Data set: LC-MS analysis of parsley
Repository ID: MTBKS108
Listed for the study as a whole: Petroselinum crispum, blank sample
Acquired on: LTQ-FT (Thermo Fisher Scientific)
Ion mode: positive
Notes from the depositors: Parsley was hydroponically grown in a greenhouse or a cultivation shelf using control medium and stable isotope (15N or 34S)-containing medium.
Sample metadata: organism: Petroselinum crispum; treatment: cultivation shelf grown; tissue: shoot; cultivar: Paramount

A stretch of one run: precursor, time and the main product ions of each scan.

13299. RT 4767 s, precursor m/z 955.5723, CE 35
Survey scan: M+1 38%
337.3102	20
392.3896	3
460.2546	17
478.2154	100
479.2065	9
505.2912	4
654.4303	3
790.4026	3
794.1168	4
825.6959	3
885.7845	3
913.6148	4
937.2413	3
938.6793	4

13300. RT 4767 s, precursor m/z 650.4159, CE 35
270.9364	74
273.2648	28
295.2744	28
341.1927	26
373.2946	23
391.3578	25
443.6882	25
516.1866	74
519.2498	48
565.2580	25
589.3212	50
620.1987	37
631.4201	92
632.5634	100

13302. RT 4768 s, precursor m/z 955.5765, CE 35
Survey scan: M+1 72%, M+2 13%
337.3719	14
460.2352	13
478.2310	100
479.2369	2
892.2368	1
893.7189	2
925.2396	1
926.9022	2
936.7598	2
937.5086	1
938.2046	1

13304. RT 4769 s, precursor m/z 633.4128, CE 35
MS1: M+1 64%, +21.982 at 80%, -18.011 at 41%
240.9816	33
327.2598	18
344.2257	16
365.0582	23
377.2615	16
443.3006	17
456.4108	21
573.2941	21
579.3589	19
596.9312	39
600.8608	25
610.3940	31
614.5510	100
615.4262	66

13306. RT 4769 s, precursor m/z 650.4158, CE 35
217.0238	16
271.1157	83
313.0845	19
354.4020	15
391.2791	18
435.3994	16
487.9305	14
516.1865	41
519.1945	42
537.6301	15
589.2603	32
591.6136	20
631.5469	100
632.5690	70

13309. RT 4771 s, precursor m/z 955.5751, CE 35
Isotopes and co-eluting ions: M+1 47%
337.3635	9
417.2946	5
460.2272	8
461.3311	8
478.2873	78
479.3157	100
480.1526	5
794.5379	8
853.9747	6
877.1521	5
896.2884	4
912.4854	7
938.7505	8
939.7657	9

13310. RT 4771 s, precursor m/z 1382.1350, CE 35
842.2194	15
889.5490	26
904.5925	43
907.3928	19
1216.8987	72
1250.6594	16
1321.1641	44
1321.8862	21
1363.8201	100

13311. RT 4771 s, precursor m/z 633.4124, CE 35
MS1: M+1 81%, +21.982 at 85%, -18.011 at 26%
343.3516	15
355.9522	14
457.3853	17
489.4047	15
515.3500	13
516.1630	20
552.8364	16
561.7415	15
567.1565	17
572.8921	23
612.9050	22
615.5153	94
616.5342	100
617.2689	15

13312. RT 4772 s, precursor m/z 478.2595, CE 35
245.2059	2
263.2776	5
306.3356	1
337.3292	72
417.3109	4
460.2417	100

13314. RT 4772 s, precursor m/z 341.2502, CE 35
109.0682	2
121.0750	3
135.0819	3
147.0361	2
149.1693	2
160.9895	2
173.0515	2
187.0289	2
189.1409	2
216.9830	2
247.2182	6
299.1870	2
305.1737	3
323.2812	100

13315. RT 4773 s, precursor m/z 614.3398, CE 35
203.0603	25
417.4086	21
448.7147	40
451.4411	36
480.5027	21
481.4232	20
486.3484	19
488.4435	21
553.1574	31
585.4183	29
590.6891	26
595.4042	100
596.3511	90
597.1262	20

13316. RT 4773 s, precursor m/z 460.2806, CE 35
154.9870	14
245.1788	58
263.2791	100
289.2194	15
306.3338	49
364.9564	25
369.1630	13
397.4225	27
414.2473	32
415.3385	16
417.1825	73
430.0182	26
442.3176	86
443.0771	29

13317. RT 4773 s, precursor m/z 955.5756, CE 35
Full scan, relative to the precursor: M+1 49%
337.3821	20
460.2676	13
461.4313	18
478.2800	100
479.3092	86
480.2416	9
603.0616	5
842.4086	6
850.4078	4
899.6898	7
921.0714	5
921.7730	4
938.5975	8
939.7758	5

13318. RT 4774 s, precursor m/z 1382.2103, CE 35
981.4734	33
1345.4755	64
1358.3934	100

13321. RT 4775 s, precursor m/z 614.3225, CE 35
369.2701	37
377.6741	41
386.3397	39
395.4201	56
448.4725	28
485.7774	29
503.3174	35
553.2010	76
578.5739	41
581.4898	46
582.4814	80
595.5093	100
596.5453	70
605.1171	40

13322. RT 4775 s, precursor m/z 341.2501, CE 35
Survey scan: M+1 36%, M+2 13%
109.0550	2
121.0233	3
135.0929	3
146.9885	1
149.1085	3
161.1007	3
175.0121	1
187.0069	1
217.1662	2
231.2086	2
245.1023	1
247.2437	5
305.2331	2
323.2307	100

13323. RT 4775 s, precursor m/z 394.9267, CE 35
147.0886	22
154.9379	7
240.1572	6
301.3185	9
303.1289	9
318.7059	7
335.3982	8
337.3210	9
348.3869	12
349.2663	15
351.1194	7
353.2289	11
376.2044	52
377.2361	100

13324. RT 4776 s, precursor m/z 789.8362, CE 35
481.3925	22
482.5203	28
491.4049	37
515.3968	33
549.1128	25
582.7197	30
585.4564	22
597.7361	23
743.6015	35
753.2905	23
757.6017	36
759.1828	30
771.2657	100
772.3170	59

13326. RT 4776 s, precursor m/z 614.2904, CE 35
395.3278	27
439.2993	15
513.7050	17
525.3984	17
536.5453	30
542.1799	31
553.2411	49
555.5773	19
556.4877	14
568.3401	16
581.4421	40
582.5716	27
595.5219	100
596.5484	57

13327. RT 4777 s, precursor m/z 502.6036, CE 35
302.0461	23
347.1577	23
352.3724	23
392.2530	27
398.6787	38
417.2572	18
441.3885	43
457.2942	29
459.3074	69
466.4962	16
483.7647	21
484.4395	100
485.2904	24
493.7061	29

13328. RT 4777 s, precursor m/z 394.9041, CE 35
146.9459	26
251.2746	8
291.1310	6
310.8240	8
335.1575	15
336.1813	7
337.3260	7
338.2719	7
348.3252	9
353.6748	6
358.3708	9
360.1928	6
376.1898	35
377.3195	100

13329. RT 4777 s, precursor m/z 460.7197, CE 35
154.9222	27
245.2635	32
263.2882	100
286.2749	11
306.3465	39
387.3286	11
397.3195	18
414.2127	14
415.1716	19
417.3545	24
424.8763	21
442.3549	72
443.3955	54
451.4790	15

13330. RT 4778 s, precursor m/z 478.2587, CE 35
245.2445	2
263.1523	5
337.3917	78
417.0924	4
460.2007	100

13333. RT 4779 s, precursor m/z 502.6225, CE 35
173.9142	16
219.0966	11
283.1053	17
333.2286	16
351.3682	11
404.3551	10
441.2833	51
455.8210	34
458.3848	21
459.1986	33
466.4944	22
471.5771	11
484.3573	100
485.4361	35

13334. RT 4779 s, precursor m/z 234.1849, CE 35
104.9932	39
121.9868	100

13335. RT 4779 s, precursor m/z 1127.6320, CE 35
662.2666	16
696.2487	6
853.2365	5
882.6942	6
921.4233	9
979.7919	6
980.5812	15
994.5588	7
1066.7546	17
1071.2222	32
1072.6890	7
1090.6790	20
1091.4705	16
1109.4597	100

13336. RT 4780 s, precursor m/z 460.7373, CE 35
154.9286	20
206.9061	22
245.3080	53
264.3311	20
271.2385	21
306.2027	46
386.9601	26
397.3036	36
414.3525	18
417.0685	57
429.4492	25
433.2295	18
442.2456	100
443.2660	98

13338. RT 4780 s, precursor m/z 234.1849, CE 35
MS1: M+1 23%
95.0466	1
105.0772	36
121.9870	100

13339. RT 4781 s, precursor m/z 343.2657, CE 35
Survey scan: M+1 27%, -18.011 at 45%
243.2990	2
247.1409	1
283.2899	16
284.3488	4
307.1356	4
325.3270	100

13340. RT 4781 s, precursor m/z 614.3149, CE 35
382.0139	16
409.3542	16
414.9507	19
501.5759	18
539.8566	14
553.4581	22
554.4095	12
569.6265	17
571.1929	24
577.5922	18
581.2981	32
582.3455	26
595.4904	100
596.4833	39

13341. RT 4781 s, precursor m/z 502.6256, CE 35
265.3199	17
330.3693	15
350.0776	20
352.4203	21
441.2746	70
442.2078	20
444.8293	23
459.4527	24
466.1466	16
467.1267	21
484.2197	100
485.2290	70
492.9961	19
493.9469	21

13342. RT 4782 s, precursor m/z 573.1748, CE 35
202.0325	4
203.0332	30
215.1066	3
265.0042	5
269.1884	4
287.1923	100
299.1792	2
466.2527	3
489.1560	4
527.0613	11
542.5344	2
554.3425	2
554.9642	3
555.5651	4

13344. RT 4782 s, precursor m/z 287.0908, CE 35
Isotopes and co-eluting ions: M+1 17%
201.0331	4
202.1250	7
202.9884	100
214.9821	2

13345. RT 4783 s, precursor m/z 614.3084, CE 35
404.3829	15
469.3657	15
521.8356	18
546.6346	15
553.7906	15
577.3853	19
578.2552	15
581.6496	45
582.5562	29
586.5162	18
595.5327	73
596.4810	100
597.4940	19
598.5084	22

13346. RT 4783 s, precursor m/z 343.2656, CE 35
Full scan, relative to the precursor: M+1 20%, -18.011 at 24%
243.1601	1
247.2293	1
283.2877	9
307.2704	3
314.3478	2
325.1759	100
325.9248	1

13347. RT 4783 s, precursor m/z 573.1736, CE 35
175.1397	1
202.9703	32
265.0114	3
269.0759	3
287.1117	100
373.2579	1
389.4476	2
405.2690	1
466.0363	3
489.1266	7
527.2987	6
537.5091	1
554.4808	5
555.4899	5

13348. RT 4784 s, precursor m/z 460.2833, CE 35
245.2720	31
263.1943	82
283.1609	24
306.3613	21
397.3236	28
414.2495	27
417.3104	38
419.1873	18
429.2206	21
432.4124	22
442.2744	100
443.3160	31
450.7782	25
451.5213	26

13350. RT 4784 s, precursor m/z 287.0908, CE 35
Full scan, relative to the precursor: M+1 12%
201.0015	4
202.9356	100
215.0546	2

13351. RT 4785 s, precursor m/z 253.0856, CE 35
129.0725	6
151.0254	65
179.0069	4
183.0602	5
184.9447	6
193.0410	6
197.1926	11
207.0629	5
211.0738	12
217.0329	7
224.0311	100
225.1517	40
235.0431	47
238.1862	8

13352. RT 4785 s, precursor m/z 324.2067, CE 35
212.1266	3
268.1378	100
306.2713	1

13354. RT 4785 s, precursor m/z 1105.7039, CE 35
455.3907	64
620.6537	34
627.9532	38
719.4622	23
846.0415	45
890.5591	46
918.4558	33
919.6337	19
930.6256	100
942.3531	25
959.1711	79
975.0911	23
976.0243	63
1087.6724	80

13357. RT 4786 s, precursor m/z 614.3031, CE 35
247.3096	14
421.6691	13
475.3691	17
500.8508	28
539.2445	14
553.4092	40
564.8483	22
569.4103	17
578.2586	22
579.4987	14
581.3868	22
582.3996	15
595.5165	100
596.5569	42

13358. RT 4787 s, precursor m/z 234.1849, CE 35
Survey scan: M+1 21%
104.9903	35
105.9887	35
121.9815	81
122.9976	100
179.1265	6
217.0065	2

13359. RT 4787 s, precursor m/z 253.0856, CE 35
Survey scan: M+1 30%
128.9638	10
151.0287	100
152.0216	6
179.0554	7
195.1687	7
197.1495	9
207.0408	6
211.1996	6
212.0998	7
217.0525	7
224.0546	80
225.1237	32
235.1408	54
238.0726	17

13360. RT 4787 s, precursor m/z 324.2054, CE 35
212.1183	4
268.1429	100

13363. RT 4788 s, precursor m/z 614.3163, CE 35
263.2391	18
290.2381	20
346.3284	17
479.5499	22
550.3882	18
553.3469	43
554.4479	30
572.5535	15
579.4624	18
581.4800	52
582.3133	27
585.5580	17
595.3376	76
596.4715	100

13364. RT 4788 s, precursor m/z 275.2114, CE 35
144.9985	9
147.1670	8
159.1743	10
163.1211	10
173.1949	22
191.1900	13
215.2615	12
217.0944	14
229.1820	27
239.2391	17
243.2398	9
247.1847	20
257.2242	100
266.0818	11

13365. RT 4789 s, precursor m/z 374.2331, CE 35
167.1263	9
191.0130	12
213.9400	10
224.2291	12
230.2358	12
257.2785	8
264.3210	8
279.2753	13
309.8745	7
327.6875	8
337.2148	11
346.1446	11
355.2013	44
356.3325	100

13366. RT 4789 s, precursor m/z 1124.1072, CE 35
727.5811	31
866.3424	100
881.3988	66
892.0691	43
940.7655	56
958.8601	33
992.1760	95
1000.6804	49
1064.9696	45
1079.2078	99
1080.3059	82
1084.9280	35
1105.5973	100
1106.2355	30

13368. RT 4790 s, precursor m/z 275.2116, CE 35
133.0802	9
145.0482	10
159.1872	11
173.1091	12
197.1908	10
198.9527	8
213.1261	11
215.1205	12
217.0075	11
229.0668	10
233.1554	18
239.1360	28
247.2422	16
257.1739	100

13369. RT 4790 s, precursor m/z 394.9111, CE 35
146.9290	26
154.9099	14
237.2878	8
287.2433	13
290.3298	10
335.2404	10
348.3947	8
349.2298	12
365.1393	13
367.3257	17
375.4310	11
376.4105	41
377.3470	100
385.4104	14

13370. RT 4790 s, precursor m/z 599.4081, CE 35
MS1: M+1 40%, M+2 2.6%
203.1170	12
221.0954	100
222.2229	48
300.3016	12
366.4275	10
391.3254	21
392.3190	33
420.4387	31
428.3190	15
508.4072	53
509.4272	12
564.5620	14
582.4880	76
583.4816	40

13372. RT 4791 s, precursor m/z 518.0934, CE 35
184.1090	24
291.3498	14
309.2968	10
344.0211	12
456.4075	19
457.3939	10
471.4042	14
473.9495	11
475.2068	19
481.4002	13
489.7995	12
499.3465	57
500.3460	100
509.0374	20

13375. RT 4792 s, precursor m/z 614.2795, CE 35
380.1950	21
381.2251	19
393.2778	19
457.1782	12
553.2640	33
556.4960	21
567.8864	17
577.5616	13
581.5140	20
582.4578	20
583.2314	27
592.4919	13
595.5861	100
596.5413	15

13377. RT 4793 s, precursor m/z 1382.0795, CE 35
1000.0674	24
1026.0842	65
1050.4711	29
1157.8904	100
1382.0879	27

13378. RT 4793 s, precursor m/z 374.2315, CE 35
202.1559	11
224.1924	14
225.0369	11
227.8895	13
279.1915	12
279.8038	17
312.3205	17
326.3851	35
328.2954	15
338.4063	12
355.3921	39
356.4395	100
358.1507	13
364.7722	21

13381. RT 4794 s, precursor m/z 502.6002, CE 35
391.3678	14
398.2528	28
403.0912	21
407.0900	20
414.2699	16
443.3455	20
449.5207	14
456.2000	27
459.2729	23
466.4127	19
471.1876	19
484.4301	100
485.4651	48
493.2276	28

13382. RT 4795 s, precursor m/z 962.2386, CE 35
529.3279	56
535.0425	45
645.6837	49
655.5154	44
722.0090	46
740.8881	65
776.7514	63
827.3387	65
829.6672	63
834.2212	53
877.7321	76
879.7100	100
943.4160	53
944.8362	76

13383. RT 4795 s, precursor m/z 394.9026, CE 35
147.0475	29
155.0823	8
202.1200	13
291.2648	7
295.1009	7
299.2320	10
307.2143	8
310.1747	5
337.1606	12
347.9371	7
353.1949	10
366.2047	6
376.4156	39
377.3593	100

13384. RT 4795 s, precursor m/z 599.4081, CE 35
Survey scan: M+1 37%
221.0826	96
222.1028	57
300.2504	14
391.3802	23
392.3217	36
419.3372	14
420.3788	23
428.3613	20
507.4643	13
508.4243	51
509.3528	19
564.6215	17
582.4830	100
583.5905	21

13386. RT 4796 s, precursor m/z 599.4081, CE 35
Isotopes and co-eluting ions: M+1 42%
203.1529	15
221.1062	100
247.2471	8
299.1739	14
365.2681	10
373.3968	8
391.4221	37
419.3292	13
427.3013	20
441.4322	10
507.3538	47
525.4122	8
563.3780	10
581.3785	51

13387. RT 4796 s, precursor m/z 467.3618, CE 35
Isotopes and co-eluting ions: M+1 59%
234.2422	100
313.2750	1
314.9534	1
330.2220	1
349.7926	1
379.1820	1
393.4082	2
407.4656	1
409.4218	3
411.1142	1
423.2596	2
449.0735	8
450.2036	3
457.7832	3

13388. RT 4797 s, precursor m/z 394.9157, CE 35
147.1225	19
155.0453	7
291.1945	7
300.1200	7
309.1624	6
310.3229	7
336.7611	9
348.1769	9
349.3141	11
351.2379	12
353.1791	7
376.4250	48
377.3075	100
385.7119	10

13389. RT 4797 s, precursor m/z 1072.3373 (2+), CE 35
409.1525	22
508.5027	15
621.4866	13
845.1478	30
908.6925	100
910.1965	12
1026.5182	21
1053.7068	51
1215.3533	14
1234.8694	85
1292.3848	40
1463.9628	38
1498.1051	23
1816.2159	14

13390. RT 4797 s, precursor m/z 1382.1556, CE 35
785.1646	30
1057.5974	26
1193.9072	66
1205.4939	97
1271.6748	100
1296.0970	48
1346.5083	66
1364.1660	47

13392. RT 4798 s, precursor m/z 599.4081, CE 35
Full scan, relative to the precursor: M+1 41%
203.1877	13
209.2297	7
221.1650	100
247.1856	12
299.2499	16
365.2646	8
373.2619	7
391.3408	41
419.3284	17
427.3662	20
441.4020	8
507.3524	43
563.4521	12
581.4828	52

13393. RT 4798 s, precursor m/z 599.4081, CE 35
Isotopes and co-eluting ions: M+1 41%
203.1553	16
221.0604	100
222.1911	13
247.1125	12
299.1951	12
365.4247	10
391.3047	48
419.3141	20
427.4675	20
441.4185	10
507.3203	35
508.4905	11
581.4873	58
582.5895	20

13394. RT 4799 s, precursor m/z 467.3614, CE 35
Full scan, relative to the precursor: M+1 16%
234.2614	100
407.3925	1
409.3100	1
421.4663	1
426.2661	1
434.4134	2
448.4078	2
449.4301	5
450.3226	2

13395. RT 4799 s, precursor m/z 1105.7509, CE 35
571.6202	29
603.6893	17
622.2058	33
642.7104	25
735.6949	15
746.1307	47
809.2545	45
824.4667	21
835.6592	19
865.4678	37
943.6307	32
992.6272	34
1039.2521	21
1087.5649	100

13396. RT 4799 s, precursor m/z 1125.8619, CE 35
677.5817	93
693.3062	19
731.6193	18
755.5912	29
882.0155	77
894.2346	100
951.7380	53
963.6704	19
1001.7839	49
1005.3444	29
1077.2626	68
1081.6753	16
1104.6458	23
1108.3789	39

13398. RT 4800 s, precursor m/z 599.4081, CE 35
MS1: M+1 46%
203.1305	13
221.0771	100
222.1605	10
247.2296	12
299.2006	14
391.3479	32
392.4278	9
419.4735	14
427.3304	18
507.4160	46
508.4564	12
563.5288	9
581.4940	45
582.5700	18

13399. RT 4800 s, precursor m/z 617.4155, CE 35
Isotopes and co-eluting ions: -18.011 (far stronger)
339.2714	16
355.1653	23
357.2372	26
379.3011	22
389.0681	16
397.3220	24
407.2328	25
425.2783	80
441.3429	16
524.4332	21
572.4251	19
581.5425	15
598.3961	48
599.4444	100

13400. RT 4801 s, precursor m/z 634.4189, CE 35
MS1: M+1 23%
327.1616	21
399.4626	20
491.0806	23
500.3961	22
515.7728	24
536.4164	36
561.8394	18
568.4827	19
588.2462	37
589.0252	19
598.4031	25
601.4263	31
615.7045	70
616.5315	100

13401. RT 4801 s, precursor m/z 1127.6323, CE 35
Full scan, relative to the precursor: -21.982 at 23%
323.0827	39
571.3047	20
650.8356	72
690.5718	13
691.3452	27
761.7201	25
879.3113	51
884.1925	33
910.1377	100
921.9810	66
1042.8542	26
1045.9626	70
1086.0642	89
1087.3390	69

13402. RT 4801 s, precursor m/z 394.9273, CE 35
147.0745	26
155.0014	9
237.1605	5
291.3091	6
333.7784	8
335.2627	12
336.3461	7
348.1631	14
350.3928	7
365.8041	7
373.4071	7
376.3409	46
377.3405	100
386.2401	8

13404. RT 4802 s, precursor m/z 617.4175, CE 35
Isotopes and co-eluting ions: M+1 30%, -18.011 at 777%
292.9671	18
339.2526	14
357.2870	27
397.1782	42
407.3760	25
425.3688	70
443.2966	19
524.2864	25
571.5930	13
581.6551	15
598.4267	45
599.4391	100
600.4456	17
607.8928	13

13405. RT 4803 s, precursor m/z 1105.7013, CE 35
448.2675	7
462.2663	39
585.5225	18
763.8495	23
868.9927	6
872.2241	9
890.9246	22
907.2148	9
1016.9431	27
1030.2787	15
1061.3441	10
1072.7710	14
1082.2354	29
1087.2791	100

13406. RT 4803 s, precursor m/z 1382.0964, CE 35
725.0212	100
1268.8810	22
1285.1816	70
1363.9553	48

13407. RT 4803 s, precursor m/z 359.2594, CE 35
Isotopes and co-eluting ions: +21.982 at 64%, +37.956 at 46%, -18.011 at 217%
106.1230	2
150.9689	2
251.2050	10
265.1139	5
279.1466	2
285.0984	3
299.2229	4
311.2369	3
313.3888	3
317.0433	3
340.4154	78
341.2644	100
342.1871	3
349.9793	4

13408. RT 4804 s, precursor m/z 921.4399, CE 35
594.5966	73
642.5999	57
695.1708	69
707.5353	67
716.2200	63
765.8062	62
802.9724	55
808.3899	73
821.6828	75
859.4130	66
875.3572	55
877.1206	86
902.3603	87
903.3834	100

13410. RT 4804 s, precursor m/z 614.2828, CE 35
359.3420	18
367.2952	20
432.2565	24
441.1770	20
496.2913	27
546.0541	22
568.6535	17
569.4178	23
581.7542	40
586.5490	32
590.5443	20
595.4749	100
596.4580	75
597.4644	22

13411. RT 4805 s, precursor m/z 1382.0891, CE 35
973.2821	41
1186.4822	50
1216.6747	100
1279.8680	75
1319.6523	40
1353.5072	67

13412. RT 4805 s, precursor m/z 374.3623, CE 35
118.0660	2
122.0618	7
141.0986	1
168.0369	1
188.1246	1
268.3351	1
294.2251	2
326.4069	100
329.3044	1
330.2683	3
338.3560	6
346.2722	2
356.3747	55

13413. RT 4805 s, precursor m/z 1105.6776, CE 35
423.4420	17
621.1010	21
731.4760	16
737.7703	11
795.7491	100
825.7892	10
836.7936	29
859.5906	12
943.2344	96
1044.0461	14
1061.3501	23
1083.3044	14
1086.9424	10
1087.5552	57

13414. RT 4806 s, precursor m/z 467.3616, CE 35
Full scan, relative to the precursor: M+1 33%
234.1710	76
235.2505	100
266.9360	4
309.3193	3
385.0544	4
408.2356	4
410.4803	3
419.3460	4
422.0977	5
427.1859	3
444.6944	4
450.2435	20
451.2105	6
459.4087	4

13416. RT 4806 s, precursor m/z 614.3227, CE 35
325.3052	10
339.2249	11
389.2783	12
406.2009	10
500.3714	10
555.3730	13
556.3716	10
565.5103	12
567.4122	30
569.5275	17
578.0637	15
595.5024	100
596.5761	40
605.8917	11

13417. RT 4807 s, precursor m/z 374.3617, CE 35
118.0680	2
122.0931	6
232.0789	1
326.3821	100
338.4075	5
356.4276	51

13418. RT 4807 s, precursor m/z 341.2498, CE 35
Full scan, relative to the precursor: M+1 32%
109.0824	2
121.0978	3
123.1039	1
135.1303	4
147.0438	2
149.1123	3
161.0156	2
175.0141	2
217.2567	2
231.0681	2
245.2260	2
299.2103	1
305.2585	3
323.2527	100

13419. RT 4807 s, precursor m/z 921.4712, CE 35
472.4600	21
577.0163	23
585.5049	21
704.3268	100
705.5800	38
724.4166	46
759.5821	28
761.3596	21
833.6216	39
853.8276	36
902.7515	39
903.5042	25
904.5144	21
912.2814	42

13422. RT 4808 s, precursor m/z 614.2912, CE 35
313.1426	9
379.4659	10
429.5172	13
444.4761	15
448.0099	10
492.4153	18
524.3508	10
538.1000	22
547.4176	14
567.3056	14
570.4730	21
578.4207	21
595.4832	100
596.5309	46

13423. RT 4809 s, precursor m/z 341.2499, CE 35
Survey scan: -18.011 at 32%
109.0954	3
120.9773	2
135.0950	4
147.0178	2
149.1462	3
161.0828	2
175.0025	2
189.0182	1
231.2167	2
247.2271	5
285.2966	1
299.1881	1
305.2973	3
323.2600	100
